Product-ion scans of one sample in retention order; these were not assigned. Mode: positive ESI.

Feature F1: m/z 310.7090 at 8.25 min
231.158:21  240.164:59  249.171:24  287.692:16  292.265:15  299.200:100  299.702:36  300.201:12  308.205:25  309.135:9

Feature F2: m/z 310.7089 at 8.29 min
135.115:8  231.159:15  240.164:58  249.169:15  258.175:10  287.696:9  299.202:100  299.700:32  300.203:11  308.209:24

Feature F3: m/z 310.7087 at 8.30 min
97.991:13  231.157:21  240.162:52  249.169:29  287.691:7  296.696:6  299.201:100  299.703:23  300.200:8  308.206:21

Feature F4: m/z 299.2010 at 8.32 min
131.087:17  175.147:30  189.163:16  231.162:34  240.165:45  249.166:31  288.690:17  296.704:30  297.326:29  299.201:100

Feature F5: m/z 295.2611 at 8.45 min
87.047:7  178.015:5  184.060:5  203.019:6  228.862:5  246.993:6  251.201:5  282.688:8  284.133:6  295.265:100

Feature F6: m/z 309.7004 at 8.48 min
230.152:36  239.156:54  248.161:45  257.160:31  289.199:11  295.692:14  298.193:100  298.698:24  307.199:46  307.700:22

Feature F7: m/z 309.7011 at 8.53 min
230.148:14  239.156:26  248.161:28  257.162:21  266.171:12  286.687:19  295.690:20  298.193:100  298.697:39  307.199:44

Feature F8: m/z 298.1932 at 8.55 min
163.151:21  239.155:74  239.282:16  248.164:42  257.166:20  265.151:31  282.056:18  283.263:18  295.691:17  298.193:100

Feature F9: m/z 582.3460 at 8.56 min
123.055:10  495.313:4  531.335:4  559.330:100  560.333:35  561.326:4  567.482:4  577.342:42  578.347:12  579.450:3

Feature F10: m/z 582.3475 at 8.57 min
123.054:6  191.141:5  279.232:5  513.313:6  541.316:6  559.327:100  560.332:36  577.340:52  578.347:23  579.337:7

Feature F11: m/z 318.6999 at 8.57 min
109.100:22  113.966:32  137.132:21  139.987:100  154.986:17  206.170:16  219.173:16  232.183:17  247.053:19  299.251:18

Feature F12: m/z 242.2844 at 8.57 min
150.031:11  181.112:12  182.159:8  195.072:9  200.204:8  211.164:8  223.214:8  224.164:8  235.945:10  242.281:100

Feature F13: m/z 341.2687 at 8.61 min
123.114:14  128.987:15  135.117:30  139.987:27  163.140:14  191.187:15  293.210:37  314.208:26  339.247:100  341.272:83

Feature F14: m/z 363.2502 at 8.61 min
81.046:7  223.100:7  234.002:8  251.063:7  291.254:9  295.312:8  331.665:7  342.270:11  361.238:19  363.249:100

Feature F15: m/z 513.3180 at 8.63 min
155.010:5  173.019:6  177.056:3  339.285:4  341.303:100  342.305:21  477.300:14  478.309:3  495.312:7  511.320:4

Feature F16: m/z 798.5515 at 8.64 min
266.281:4  308.292:8  326.301:5  339.250:4  520.509:6  538.521:100  539.526:26  540.530:7  795.543:7  798.546:12

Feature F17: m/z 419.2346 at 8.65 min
121.065:17  131.087:14  137.061:20  151.072:18  155.012:15  173.021:17  176.107:16  318.147:22  335.175:33  419.232:100

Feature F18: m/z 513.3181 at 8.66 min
155.011:6  173.018:3  247.058:5  341.305:100  342.309:20  477.300:11  495.307:8  496.308:3  510.394:4

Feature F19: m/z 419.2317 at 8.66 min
121.064:17  151.075:12  155.011:14  161.135:13  173.018:13  183.042:10  335.172:17  363.168:16  417.330:17  419.234:100

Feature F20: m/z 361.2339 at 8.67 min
149.131:11  267.260:11  286.933:11  309.670:13  319.919:12  334.123:11  337.204:16  342.690:13  359.345:21  361.236:100

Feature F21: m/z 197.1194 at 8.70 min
81.069:32  93.073:21  101.019:12  121.098:13  131.001:63  137.022:15  149.014:100  167.019:71  192.196:15  197.119:19

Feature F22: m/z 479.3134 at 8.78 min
89.060:5  123.048:5  133.085:6  135.086:4  217.207:4  283.173:7  327.194:6  395.150:4  458.818:4  479.313:100

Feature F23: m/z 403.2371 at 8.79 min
174.091:7  188.108:13  189.109:6  202.121:11  213.115:8  228.138:26  347.179:6  373.187:17  401.264:33  403.238:100

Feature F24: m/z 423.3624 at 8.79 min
95.088:23  121.100:17  133.103:17  135.115:21  155.004:23  201.160:15  203.180:20  215.179:35  239.145:18  423.360:100

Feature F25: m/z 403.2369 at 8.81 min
174.090:6  188.106:19  202.122:7  228.138:14  251.127:5  263.247:10  347.174:6  373.191:16  401.265:59  403.238:100

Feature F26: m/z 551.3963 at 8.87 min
131.000:8  206.124:14  243.145:10  319.197:8  337.205:35  338.206:9  374.258:100  374.760:51  375.260:13  551.396:19

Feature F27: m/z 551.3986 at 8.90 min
337.203:22  374.258:100  374.760:45  375.264:11  375.763:5  394.777:6  408.229:5  435.219:5  463.220:5  551.403:9

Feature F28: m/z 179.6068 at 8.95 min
109.103:19  121.100:18  135.117:15  137.035:14  151.066:16  153.095:22  158.073:11  159.090:11  168.097:83  177.102:100

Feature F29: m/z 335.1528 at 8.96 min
174.987:37  185.008:31  189.010:37  190.999:31  199.025:26  225.040:23  227.055:27  243.052:34  333.156:42  335.150:100

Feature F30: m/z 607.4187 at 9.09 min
165.089:100  166.091:16  279.232:17  297.238:20  423.365:15  431.391:65  432.391:24  593.474:21  604.414:11  604.482:9

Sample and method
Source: Mus musculus
Mass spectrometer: Bruker impact HD (Q-TOF)
Time: embryonic day 17.5
Material: feces
Study: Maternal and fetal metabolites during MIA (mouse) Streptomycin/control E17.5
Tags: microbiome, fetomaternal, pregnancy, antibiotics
